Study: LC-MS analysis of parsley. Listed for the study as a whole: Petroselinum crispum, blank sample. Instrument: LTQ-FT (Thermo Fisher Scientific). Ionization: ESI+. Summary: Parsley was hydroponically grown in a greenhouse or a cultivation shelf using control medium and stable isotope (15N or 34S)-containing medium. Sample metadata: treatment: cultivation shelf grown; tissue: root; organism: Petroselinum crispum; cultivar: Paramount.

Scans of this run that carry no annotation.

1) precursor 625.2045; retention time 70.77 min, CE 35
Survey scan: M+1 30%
(299.064; 16)
(351.198; 15)
(403.276; 100)
(404.381; 18)
(487.157; 27)
(606.769; 7)
(607.478; 5)

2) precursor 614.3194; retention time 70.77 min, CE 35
(399.177; 19)
(411.381; 16)
(471.125; 16)
(485.488; 29)
(505.260; 19)
(528.944; 23)
(531.005; 22)
(539.348; 19)
(553.485; 42)
(554.319; 31)
(564.583; 28)
(567.812; 21)
(568.765; 14)
(570.140; 33)
(581.391; 89)
(582.312; 56)
(586.278; 17)
(590.624; 15)
(592.293; 21)
(595.426; 74)
(596.402; 100)
(605.093; 30)

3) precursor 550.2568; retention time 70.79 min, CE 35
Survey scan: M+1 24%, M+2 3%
(403.303; 100)
(421.089; 9)
(475.370; 7)

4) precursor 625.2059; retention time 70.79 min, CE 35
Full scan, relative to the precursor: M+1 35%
(299.208; 23)
(309.296; 4)
(351.093; 20)
(403.259; 100)
(404.292; 24)
(421.139; 4)
(469.147; 4)
(487.139; 29)
(489.295; 4)
(606.656; 4)
(607.384; 9)

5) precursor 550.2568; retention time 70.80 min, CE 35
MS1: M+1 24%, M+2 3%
(403.325; 24)
(404.460; 68)
(405.334; 100)
(422.196; 6)
(423.253; 10)
(476.281; 4)
(477.366; 12)
(534.369; 5)

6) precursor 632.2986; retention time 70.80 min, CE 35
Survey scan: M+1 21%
(194.151; 7)
(204.159; 10)
(260.278; 6)
(295.177; 68)
(300.313; 7)
(307.158; 14)
(323.218; 7)
(348.164; 9)
(356.309; 24)
(382.430; 64)
(384.449; 12)
(400.313; 17)
(417.196; 7)
(478.440; 7)
(480.261; 7)
(484.503; 18)
(485.272; 100)
(503.274; 24)
(557.324; 27)
(581.511; 6)
(613.388; 9)
(614.441; 15)

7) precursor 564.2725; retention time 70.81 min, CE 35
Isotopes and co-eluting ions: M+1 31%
(271.090; 13)
(272.075; 10)
(275.212; 7)
(316.269; 10)
(324.114; 6)
(401.381; 12)
(403.294; 19)
(404.360; 6)
(417.331; 30)
(418.292; 100)
(419.307; 59)
(434.172; 8)
(436.348; 11)
(437.225; 9)
(473.285; 11)
(476.301; 7)
(490.343; 8)
(491.310; 7)
(492.421; 7)
(547.490; 17)
(548.290; 66)
(556.639; 10)

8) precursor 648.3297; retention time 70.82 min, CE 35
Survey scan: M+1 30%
(223.046; 10)
(274.155; 5)
(309.265; 3)
(315.164; 4)
(327.198; 12)
(340.767; 4)
(341.387; 10)
(373.218; 69)
(399.264; 8)
(416.390; 14)
(501.392; 5)
(502.442; 7)
(519.322; 100)
(573.473; 12)
(629.685; 3)
(630.596; 4)

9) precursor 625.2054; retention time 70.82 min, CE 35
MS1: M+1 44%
(299.266; 19)
(327.086; 3)
(351.228; 18)
(403.301; 100)
(404.268; 19)
(421.227; 4)
(469.244; 5)
(487.224; 32)
(489.364; 3)
(606.609; 4)
(607.407; 9)

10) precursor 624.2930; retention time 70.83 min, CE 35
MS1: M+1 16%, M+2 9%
(403.267; 100)

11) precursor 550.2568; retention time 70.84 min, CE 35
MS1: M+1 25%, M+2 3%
(403.325; 20)
(404.330; 61)
(405.261; 100)
(421.511; 3)
(422.251; 6)
(423.257; 9)
(476.284; 6)
(477.295; 10)
(534.405; 5)

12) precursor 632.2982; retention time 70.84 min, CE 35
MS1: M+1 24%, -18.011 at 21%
(204.027; 9)
(274.183; 8)
(295.171; 82)
(298.992; 10)
(300.295; 11)
(306.961; 8)
(333.234; 9)
(356.230; 50)
(382.336; 88)
(384.357; 24)
(400.195; 23)
(478.542; 17)
(480.428; 10)
(484.529; 14)
(485.335; 100)
(503.255; 17)
(557.325; 19)
(581.475; 8)
(600.380; 9)
(613.580; 25)
(614.437; 21)
(615.642; 8)

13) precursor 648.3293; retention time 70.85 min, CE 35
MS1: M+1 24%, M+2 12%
(191.235; 7)
(223.132; 14)
(249.228; 4)
(274.229; 6)
(315.234; 7)
(327.207; 19)
(331.300; 4)
(341.422; 9)
(373.221; 84)
(399.361; 11)
(416.313; 22)
(427.433; 3)
(444.119; 8)
(451.223; 3)
(501.416; 7)
(502.413; 6)
(518.175; 9)
(519.293; 100)
(573.394; 18)
(629.396; 5)
(630.253; 9)
(631.242; 4)

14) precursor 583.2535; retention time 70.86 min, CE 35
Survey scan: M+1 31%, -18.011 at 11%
(280.194; 8)
(304.229; 17)
(342.238; 5)
(358.284; 4)
(366.157; 5)
(374.305; 7)
(384.268; 6)
(402.242; 100)
(403.285; 18)
(404.312; 5)
(509.352; 6)
(510.315; 8)
(511.337; 6)
(521.423; 8)
(539.414; 12)
(547.371; 5)
(555.420; 16)
(564.530; 5)
(565.375; 24)
(566.370; 11)
(567.350; 10)
(568.459; 10)

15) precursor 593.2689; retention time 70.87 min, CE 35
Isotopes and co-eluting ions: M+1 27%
(417.282; 32)
(418.296; 4)
(557.347; 100)
(574.704; 9)
(575.378; 15)

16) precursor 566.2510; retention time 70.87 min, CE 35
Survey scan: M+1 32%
(271.085; 15)
(272.168; 20)
(273.209; 9)
(274.140; 8)
(275.299; 12)
(316.213; 8)
(401.288; 18)
(403.229; 35)
(404.400; 16)
(417.500; 16)
(418.350; 69)
(419.282; 48)
(435.935; 8)
(437.307; 12)
(473.493; 8)
(490.281; 18)
(491.418; 15)
(493.080; 9)
(502.021; 8)
(547.399; 14)
(548.336; 100)
(557.195; 9)

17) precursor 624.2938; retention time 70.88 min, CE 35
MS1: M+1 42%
(403.251; 100)
(476.369; 3)
(605.435; 4)

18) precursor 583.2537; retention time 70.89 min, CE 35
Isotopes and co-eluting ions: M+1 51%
(280.137; 8)
(304.139; 20)
(342.285; 6)
(356.367; 5)
(358.373; 5)
(366.281; 6)
(374.296; 5)
(387.249; 5)
(402.256; 100)
(403.315; 18)
(404.376; 6)
(509.213; 6)
(510.319; 11)
(511.453; 6)
(521.465; 6)
(539.382; 12)
(555.436; 14)
(564.550; 5)
(565.406; 24)
(566.344; 10)
(567.363; 9)
(568.402; 10)

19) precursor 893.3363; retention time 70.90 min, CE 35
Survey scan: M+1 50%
(456.334; 17)
(460.142; 15)
(480.695; 21)
(550.454; 16)
(634.420; 16)
(648.569; 31)
(689.318; 25)
(720.479; 19)
(723.079; 15)
(745.712; 15)
(746.543; 16)
(763.247; 57)
(764.318; 36)
(793.370; 18)
(818.512; 60)
(823.531; 16)
(846.387; 38)
(848.622; 38)
(862.440; 16)
(865.514; 22)
(874.386; 70)
(875.388; 100)

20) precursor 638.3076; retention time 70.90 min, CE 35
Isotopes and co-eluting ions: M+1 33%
(403.355; 100)
(421.140; 3)
(619.494; 5)
(620.514; 6)

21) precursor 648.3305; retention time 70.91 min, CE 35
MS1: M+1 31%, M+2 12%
(223.012; 10)
(271.162; 5)
(310.033; 4)
(327.203; 12)
(340.230; 5)
(341.111; 11)
(373.266; 76)
(398.746; 6)
(399.386; 8)
(416.276; 16)
(427.226; 4)
(444.187; 5)
(478.931; 4)
(500.269; 4)
(501.305; 12)
(517.602; 4)
(519.303; 100)
(527.456; 4)
(573.385; 11)
(623.239; 3)
(629.840; 12)
(630.634; 23)

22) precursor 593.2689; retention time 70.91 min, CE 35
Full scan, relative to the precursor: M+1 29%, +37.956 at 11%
(417.287; 24)
(418.206; 4)
(557.323; 100)
(574.661; 6)
(575.357; 20)

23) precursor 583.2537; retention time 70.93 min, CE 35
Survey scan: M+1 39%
(280.191; 7)
(304.179; 16)
(342.249; 5)
(356.261; 4)
(366.304; 6)
(374.289; 4)
(384.308; 6)
(402.212; 100)
(403.297; 17)
(404.389; 5)
(509.322; 5)
(510.325; 8)
(511.411; 8)
(521.461; 8)
(539.350; 13)
(547.391; 4)
(555.378; 16)
(564.846; 7)
(565.501; 21)
(566.391; 7)
(567.397; 11)
(568.369; 12)

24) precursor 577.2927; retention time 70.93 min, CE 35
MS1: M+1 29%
(169.004; 10)
(177.139; 7)
(191.136; 6)
(207.039; 6)
(208.974; 25)
(221.048; 10)
(223.156; 7)
(235.108; 9)
(238.001; 10)
(249.135; 9)
(256.057; 30)
(277.040; 7)
(296.064; 8)
(303.065; 6)
(324.190; 6)
(325.277; 6)
(326.335; 7)
(359.283; 100)
(447.278; 8)
(448.359; 66)
(559.391; 10)
(560.325; 13)

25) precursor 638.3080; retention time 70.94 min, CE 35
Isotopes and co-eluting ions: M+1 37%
(403.292; 100)
(421.114; 3)
(619.441; 4)
(620.408; 5)

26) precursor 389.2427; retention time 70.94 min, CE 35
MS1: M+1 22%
(114.048; 4)
(129.985; 29)
(141.940; 18)
(158.952; 100)
(183.991; 29)
(260.227; 20)
(343.418; 3)
(372.305; 45)

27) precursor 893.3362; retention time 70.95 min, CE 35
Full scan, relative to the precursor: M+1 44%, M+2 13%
(286.053; 11)
(484.066; 16)
(516.090; 14)
(650.455; 16)
(653.658; 22)
(655.310; 12)
(687.477; 13)
(713.199; 15)
(715.345; 14)
(717.830; 14)
(721.893; 15)
(750.086; 19)
(760.442; 18)
(812.061; 24)
(820.766; 15)
(828.056; 26)
(833.598; 29)
(847.451; 15)
(860.583; 37)
(863.480; 30)
(874.291; 45)
(875.441; 100)

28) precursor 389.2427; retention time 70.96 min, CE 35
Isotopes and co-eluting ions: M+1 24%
(114.006; 5)
(130.011; 25)
(142.058; 15)
(159.036; 100)
(184.090; 28)
(260.125; 14)
(371.730; 13)
(372.441; 21)

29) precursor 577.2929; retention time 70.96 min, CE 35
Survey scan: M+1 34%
(169.037; 9)
(177.169; 5)
(191.165; 5)
(195.058; 5)
(207.046; 5)
(209.075; 21)
(221.111; 6)
(223.088; 7)
(235.063; 9)
(238.115; 9)
(249.140; 8)
(256.038; 27)
(263.245; 5)
(296.155; 10)
(325.244; 6)
(326.282; 10)
(327.268; 5)
(359.283; 100)
(385.258; 9)
(448.190; 60)
(559.393; 5)
(560.299; 10)

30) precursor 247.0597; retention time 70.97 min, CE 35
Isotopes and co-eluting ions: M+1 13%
(231.986; 100)

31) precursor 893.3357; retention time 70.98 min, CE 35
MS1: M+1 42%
(317.174; 20)
(435.466; 24)
(467.529; 24)
(519.490; 19)
(558.466; 19)
(591.441; 21)
(635.331; 19)
(731.022; 61)
(744.566; 23)
(746.522; 33)
(763.326; 100)
(782.750; 22)
(787.596; 19)
(802.670; 16)
(815.357; 27)
(848.574; 20)
(853.156; 17)
(857.369; 24)
(871.747; 28)
(873.953; 73)
(874.953; 45)
(879.540; 47)

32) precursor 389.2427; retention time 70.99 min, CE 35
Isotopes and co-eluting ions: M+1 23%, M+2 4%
(114.025; 4)
(129.963; 28)
(141.979; 19)
(158.967; 100)
(184.019; 33)
(260.135; 6)
(372.122; 29)

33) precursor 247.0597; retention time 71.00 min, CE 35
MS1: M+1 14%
(232.026; 100)

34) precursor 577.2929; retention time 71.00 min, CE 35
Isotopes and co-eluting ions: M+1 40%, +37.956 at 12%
(169.079; 6)
(177.101; 7)
(207.128; 7)
(209.039; 24)
(221.113; 6)
(223.100; 7)
(235.130; 11)
(238.193; 6)
(249.069; 11)
(256.034; 30)
(277.231; 5)
(296.193; 12)
(303.255; 7)
(325.302; 8)
(326.364; 11)
(327.226; 5)
(359.158; 100)
(385.246; 8)
(413.224; 6)
(448.298; 63)
(559.635; 5)
(560.468; 12)

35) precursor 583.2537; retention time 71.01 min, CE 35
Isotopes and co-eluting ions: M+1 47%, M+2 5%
(280.187; 9)
(304.150; 18)
(342.235; 6)
(356.280; 5)
(366.205; 11)
(374.285; 5)
(384.271; 7)
(402.306; 100)
(403.291; 33)
(404.355; 8)
(510.388; 8)
(511.404; 11)
(521.326; 7)
(524.385; 5)
(539.328; 12)
(540.385; 6)
(555.396; 17)
(556.481; 6)
(565.400; 28)
(566.423; 17)
(567.530; 5)
(568.372; 11)

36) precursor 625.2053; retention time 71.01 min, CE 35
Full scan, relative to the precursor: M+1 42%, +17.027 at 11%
(215.150; 6)
(299.144; 51)
(300.061; 10)
(309.132; 17)
(327.167; 11)
(337.148; 6)
(351.192; 59)
(352.263; 12)
(403.201; 9)
(404.398; 39)
(405.387; 7)
(425.297; 7)
(443.233; 7)
(447.220; 5)
(469.305; 6)
(470.405; 7)
(483.225; 7)
(487.146; 100)
(488.217; 33)
(489.324; 9)
(607.347; 42)
(608.294; 16)

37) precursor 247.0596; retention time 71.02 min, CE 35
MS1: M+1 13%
(217.094; 4)
(231.984; 100)

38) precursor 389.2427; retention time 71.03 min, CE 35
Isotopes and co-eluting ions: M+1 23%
(113.982; 4)
(129.957; 25)
(141.940; 14)
(159.013; 100)
(160.022; 10)
(184.018; 27)
(184.993; 3)
(372.235; 16)
(373.189; 5)

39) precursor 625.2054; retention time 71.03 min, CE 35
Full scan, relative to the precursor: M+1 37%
(299.110; 46)
(300.019; 8)
(309.234; 12)
(311.009; 6)
(327.242; 7)
(349.166; 5)
(351.184; 33)
(352.338; 15)
(403.289; 18)
(404.293; 36)
(405.332; 7)
(415.287; 5)
(447.314; 7)
(459.313; 5)
(469.372; 8)
(487.164; 100)
(488.204; 34)
(489.398; 10)
(589.523; 5)
(607.252; 40)
(608.298; 27)
(609.537; 8)

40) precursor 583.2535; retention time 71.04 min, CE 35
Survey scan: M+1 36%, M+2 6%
(280.225; 9)
(304.190; 16)
(342.292; 5)
(356.341; 4)
(358.248; 4)
(366.262; 7)
(374.295; 5)
(384.304; 5)
(402.273; 100)
(403.305; 32)
(404.296; 7)
(510.348; 9)
(511.427; 8)
(521.468; 7)
(523.350; 4)
(539.379; 10)
(540.398; 5)
(555.346; 14)
(556.439; 6)
(565.356; 22)
(566.395; 14)
(568.384; 11)

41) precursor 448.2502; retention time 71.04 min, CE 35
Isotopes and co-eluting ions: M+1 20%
(169.099; 6)
(177.129; 6)
(209.072; 15)
(221.026; 3)
(235.133; 5)
(249.129; 3)
(256.119; 16)
(277.142; 3)
(296.088; 5)
(310.141; 5)
(317.201; 4)
(324.199; 3)
(327.345; 3)
(359.228; 100)
(412.271; 3)
(413.328; 5)
(430.254; 9)
(431.236; 6)

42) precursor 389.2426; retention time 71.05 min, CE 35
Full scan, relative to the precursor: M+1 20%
(113.963; 4)
(130.026; 24)
(131.057; 5)
(141.948; 15)
(158.996; 100)
(160.088; 20)
(184.005; 25)
(185.003; 9)
(372.161; 13)
(373.182; 11)

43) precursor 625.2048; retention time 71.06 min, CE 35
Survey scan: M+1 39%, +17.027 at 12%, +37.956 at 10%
(299.126; 67)
(300.178; 10)
(309.129; 28)
(311.276; 10)
(327.053; 9)
(351.182; 45)
(352.247; 9)
(403.262; 16)
(404.336; 39)
(405.408; 16)
(443.191; 9)
(447.172; 9)
(469.300; 8)
(470.457; 8)
(483.357; 9)
(487.135; 100)
(488.168; 29)
(489.369; 11)
(505.411; 8)
(589.263; 15)
(607.352; 87)
(608.399; 48)

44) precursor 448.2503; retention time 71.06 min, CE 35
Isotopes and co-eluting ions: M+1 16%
(168.925; 6)
(177.172; 5)
(209.048; 15)
(221.076; 4)
(223.153; 3)
(235.081; 4)
(256.203; 16)
(263.102; 4)
(296.191; 5)
(303.176; 3)
(310.175; 6)
(327.174; 4)
(359.215; 100)
(361.327; 4)
(392.184; 4)
(430.287; 12)
(431.404; 6)

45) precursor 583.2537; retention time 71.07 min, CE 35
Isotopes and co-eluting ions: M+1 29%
(280.201; 10)
(304.168; 17)
(342.196; 5)
(343.238; 4)
(356.256; 4)
(358.267; 5)
(366.199; 5)
(374.277; 6)
(384.242; 5)
(402.263; 100)
(403.283; 32)
(404.307; 8)
(510.382; 9)
(511.401; 8)
(521.410; 6)
(539.450; 11)
(547.386; 5)
(555.364; 14)
(556.407; 6)
(565.351; 23)
(566.374; 15)
(568.382; 11)

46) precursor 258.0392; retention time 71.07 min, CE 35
(76.972; 28)
(143.054; 18)
(148.172; 8)
(158.093; 6)
(161.067; 7)
(173.012; 14)
(174.136; 9)
(183.143; 7)
(184.034; 7)
(201.198; 6)
(212.130; 22)
(215.185; 10)
(217.091; 20)
(228.179; 6)
(229.276; 21)
(230.204; 14)
(239.133; 100)
(240.173; 71)
(241.138; 14)
(242.071; 7)
(246.253; 6)
(250.918; 28)

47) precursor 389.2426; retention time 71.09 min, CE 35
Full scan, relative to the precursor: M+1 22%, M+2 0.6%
(114.061; 4)
(130.004; 24)
(141.947; 15)
(158.985; 100)
(160.022; 15)
(183.989; 25)
(185.087; 6)
(372.245; 12)
(373.253; 6)

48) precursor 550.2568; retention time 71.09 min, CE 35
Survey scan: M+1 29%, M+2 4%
(372.315; 3)
(403.339; 100)
(404.298; 38)
(421.143; 11)
(475.282; 12)
(476.240; 7)
(532.336; 10)
(533.335; 4)

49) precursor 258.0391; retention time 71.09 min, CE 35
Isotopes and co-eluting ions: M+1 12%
(129.064; 12)
(129.933; 9)
(132.052; 8)
(143.138; 10)
(172.088; 10)
(173.196; 20)
(187.189; 12)
(197.186; 15)
(211.151; 19)
(212.085; 10)
(213.098; 15)
(214.182; 11)
(216.052; 14)
(217.092; 21)
(222.245; 9)
(229.071; 13)
(230.178; 39)
(239.135; 83)
(240.072; 100)
(241.212; 18)
(243.024; 9)
(251.188; 13)

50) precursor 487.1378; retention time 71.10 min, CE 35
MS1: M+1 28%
(469.236; 100)

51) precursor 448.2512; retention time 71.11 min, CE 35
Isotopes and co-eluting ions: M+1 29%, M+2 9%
(169.034; 6)
(177.089; 6)
(209.077; 14)
(221.083; 4)
(235.084; 4)
(256.082; 14)
(296.229; 4)
(310.202; 7)
(317.277; 3)
(327.309; 3)
(359.227; 100)
(361.153; 6)
(413.384; 6)
(429.315; 4)
(430.240; 8)
(431.272; 6)

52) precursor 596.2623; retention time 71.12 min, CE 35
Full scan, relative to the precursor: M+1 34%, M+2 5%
(489.269; 4)
(521.366; 8)
(564.344; 100)
(578.368; 4)

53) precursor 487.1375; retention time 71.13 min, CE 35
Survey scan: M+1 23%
(469.245; 100)

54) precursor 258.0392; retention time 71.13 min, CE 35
(76.950; 9)
(108.855; 10)
(119.986; 13)
(129.827; 16)
(160.030; 8)
(161.128; 8)
(172.006; 11)
(173.000; 24)
(187.181; 10)
(187.969; 11)
(212.247; 13)
(213.113; 10)
(214.186; 9)
(215.020; 8)
(216.098; 15)
(217.008; 19)
(221.069; 9)
(229.166; 21)
(230.072; 27)
(239.116; 96)
(240.172; 100)
(251.084; 63)

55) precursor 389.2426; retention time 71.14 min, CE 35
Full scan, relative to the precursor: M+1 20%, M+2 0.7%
(114.060; 5)
(129.970; 25)
(131.003; 8)
(142.069; 13)
(142.991; 7)
(158.981; 100)
(160.025; 45)
(161.043; 7)
(184.002; 23)
(185.010; 16)
(221.138; 18)
(372.459; 5)
(373.218; 19)
(374.234; 4)

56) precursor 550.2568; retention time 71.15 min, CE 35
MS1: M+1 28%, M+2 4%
(403.291; 100)
(421.314; 7)
(475.365; 12)
(532.301; 5)

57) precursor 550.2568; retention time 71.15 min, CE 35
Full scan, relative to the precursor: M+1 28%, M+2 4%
(403.287; 100)
(404.291; 45)
(421.070; 11)
(422.244; 4)
(475.245; 10)
(476.332; 7)
(532.324; 6)
(533.377; 4)

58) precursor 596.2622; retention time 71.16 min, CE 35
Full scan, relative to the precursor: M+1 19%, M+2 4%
(489.269; 4)
(520.492; 3)
(521.339; 6)
(564.314; 100)
(578.364; 4)

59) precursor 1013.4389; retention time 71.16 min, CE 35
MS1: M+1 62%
(491.573; 52)
(500.427; 39)
(532.284; 71)
(566.174; 61)
(736.562; 74)
(737.294; 43)
(775.234; 52)
(797.444; 90)
(800.180; 41)
(819.552; 35)
(854.716; 51)
(866.655; 64)
(884.401; 47)
(895.580; 56)
(920.718; 35)
(938.622; 95)
(964.843; 47)
(967.236; 61)
(979.524; 45)
(980.798; 45)
(994.627; 43)
(995.730; 100)

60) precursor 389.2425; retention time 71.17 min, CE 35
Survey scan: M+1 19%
(114.025; 4)
(129.962; 23)
(131.015; 8)
(141.957; 16)
(143.042; 6)
(158.955; 100)
(160.024; 46)
(161.037; 11)
(184.042; 22)
(185.041; 15)
(186.062; 5)
(221.089; 18)
(373.190; 19)
(374.314; 6)

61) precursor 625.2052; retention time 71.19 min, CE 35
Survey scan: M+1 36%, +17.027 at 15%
(299.208; 18)
(309.191; 5)
(351.195; 9)
(363.056; 8)
(367.339; 5)
(402.241; 5)
(403.352; 37)
(404.264; 14)
(417.090; 5)
(477.149; 7)
(478.183; 7)
(487.204; 34)
(505.413; 7)
(565.571; 5)
(567.490; 5)
(579.363; 6)
(589.087; 5)
(592.628; 5)
(606.412; 13)
(607.349; 100)
(614.011; 5)
(615.967; 7)

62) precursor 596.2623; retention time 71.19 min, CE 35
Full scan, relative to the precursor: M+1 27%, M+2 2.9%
(489.272; 4)
(521.412; 8)
(564.325; 100)
(578.441; 4)

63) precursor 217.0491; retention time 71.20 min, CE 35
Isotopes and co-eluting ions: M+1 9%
(161.069; 10)
(173.007; 15)
(189.008; 65)
(201.991; 100)
